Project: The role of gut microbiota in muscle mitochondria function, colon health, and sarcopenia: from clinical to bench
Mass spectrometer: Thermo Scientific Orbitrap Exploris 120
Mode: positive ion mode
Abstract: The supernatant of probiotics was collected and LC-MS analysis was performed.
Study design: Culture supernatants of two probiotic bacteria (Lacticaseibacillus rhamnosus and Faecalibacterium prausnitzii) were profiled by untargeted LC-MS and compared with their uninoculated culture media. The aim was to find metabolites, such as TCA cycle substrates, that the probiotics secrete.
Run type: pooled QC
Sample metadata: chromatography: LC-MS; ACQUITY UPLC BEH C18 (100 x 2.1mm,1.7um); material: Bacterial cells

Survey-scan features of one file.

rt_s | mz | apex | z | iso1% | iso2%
182 | 679.4 | 9.1e5 | - | - | -
182 | 701.4 | 8.8e5 | - | - | -
182 | 488.3 | 8.7e5 | - | - | -
182 | 657.9 | 8.5e5 | - | - | -
182 | 679.9 | 7.7e5 | - | - | -
182 | 657.4 | 7.7e5 | - | - | -
182 | 673.3 | 7.2e5 | - | - | -
182 | 905.5 | 7.0e5 | - | - | -
182 | 635.9 | 5.5e5 | - | - | -
182 | 454.1 | 5.3e5 | - | - | -
182 | 628.4 | 5.2e5 | - | - | -
182 | 742.4 | 4.9e5 | - | - | -
183 | 348.1 | 4.6e6 | - | - | -
183 | 425.2 | 4.6e6 | - | - | -
183 | 245.1 | 4.3e6 | - | - | -
183 | 371.2 | 3.8e6 | 1 | 22 | -
183 | 284.1 | 3.6e6 | - | - | -
183 | 736.4 | 3.4e6 | 1 | 44 | -
183 | 195.1 | 3.3e6 | - | - | -
183 | 381.2 | 3.1e6 | - | - | -
183 | 307.1 | 2.2e6 | - | - | -
183 | 228.2 | 2.2e6 | - | - | -
183 | 614.3 | 1.9e6 | - | - | -
183 | 404.2 | 1.8e6 | - | - | -
183 | 272.2 | 1.7e6 | - | - | -
183 | 369.2 | 1.5e6 | - | - | -
183 | 658.3 | 1.0e6 | - | - | -
183 | 712.3 | 9.4e5 | - | - | -
183 | 186.1 | 9.1e5 | - | - | -
183 | 324.1 | 6.2e5 | - | - | -
183 | 281.2 | 5.1e5 | - | - | -
183 | 624.3 | 5.0e5 | - | - | -
184 | 144.1 | 1.3e6 | - | - | -
184 | 597.3 | 7.8e5 | - | - | -
184 | 558.3 | 7.6e5 | - | - | -
184 | 725.3 | 5.0e5 | - | - | -
184 | 206.0 | 6.1e6 | - | - | -
184 | 146.1 | 2.8e6 | - | - | -
184 | 258.0 | 1.6e6 | - | - | -
184 | 817.8 | 1.3e6 | - | - | -
184 | 156.1 | 1.0e6 | - | - | -
185 | 257.0 | 2.3e6 | - | - | -
185 | 358.2 | 1.9e6 | - | - | -
185 | 396.2 | 1.2e6 | - | - | -
185 | 401.9 | 1.0e6 | - | - | -
185 | 499.9 | 6.8e5 | - | - | -
185 | 148.9 | 5.8e5 | - | - | -
186 | 251.0 | 2.9e6 | - | - | -
186 | 166.9 | 2.3e6 | - | - | -
186 | 349.0 | 1.5e6 | - | - | -
186 | 750.2 | 9.7e5 | - | - | -
186 | 597.9 | 6.6e5 | - | - | -
186 | 263.0 | 5.5e5 | - | - | -
186 | 531.2 | 5.4e5 | - | - | -
186 | 822.8 | 5.6e6 | 1 | 21 | -
186 | 824.8 | 4.1e6 | 1 | 19 | 29
186 | 336.9 | 2.7e6 | - | - | -
186 | 766.7 | 1.6e6 | - | - | -
186 | 208.0 | 1.5e6 | - | - | -
186 | 1020.7 | 1.1e6 | - | - | -
186 | 238.9 | 9.9e5 | - | - | -
186 | 246.1 | 9.3e5 | - | - | -
186 | 374.8 | 9.3e5 | - | - | -
186 | 960.7 | 8.9e5 | 1 | 33 | -
186 | 322.1 | 8.8e5 | - | - | -
186 | 740.9 | 7.8e5 | - | - | -
186 | 362.9 | 7.1e5 | - | - | -
186 | 848.3 | 6.7e5 | - | - | -
186 | 570.8 | 6.5e5 | - | - | -
186 | 423.1 | 5.6e5 | - | - | -
186 | 1060.7 | 5.4e5 | - | - | -
186 | 544.9 | 5.4e5 | - | - | -
186 | 476.7 | 5.0e5 | - | - | -
186 | 642.9 | 5.0e5 | - | - | -
187 | 432.9 | 7.1e6 | 1 | 8 | 15
187 | 290.0 | 7.1e6 | 1 | 33 | 20
187 | 726.8 | 5.9e6 | 1 | 17 | 29
187 | 683.9 | 5.8e6 | 1 | 17 | 21
187 | 585.9 | 4.7e6 | 1 | 16 | 18
187 | 779.8 | 4.2e6 | 1 | 19 | -
187 | 487.9 | 3.2e6 | 1 | 15 | 15
187 | 920.8 | 2.9e6 | 1 | 32 | -
187 | 666.8 | 2.9e6 | 1 | 16 | -
187 | 877.8 | 2.8e6 | 1 | 25 | -
187 | 781.8 | 2.7e6 | 1 | 22 | 23
187 | 736.9 | 2.5e6 | 1 | 21 | -
187 | 638.9 | 2.4e6 | 1 | 16 | -
187 | 764.7 | 2.2e6 | 1 | 24 | -
187 | 922.8 | 2.2e6 | 1 | 24 | -
187 | 372.9 | 2.0e6 | - | - | -
187 | 470.8 | 1.9e6 | - | - | -
187 | 668.8 | 1.7e6 | 1 | 13 | 23
187 | 879.8 | 1.7e6 | - | - | -
187 | 443.0 | 1.6e6 | 1 | 12 | 24
187 | 862.7 | 1.5e6 | 1 | 36 | -
187 | 541.0 | 1.4e6 | 1 | 32 | -
187 | 838.4 | 1.3e6 | 1 | 50 | 16
187 | 345.0 | 1.3e6 | - | - | -
187 | 914.4 | 1.3e6 | 1 | 60 | -
187 | 568.8 | 1.2e6 | - | - | -
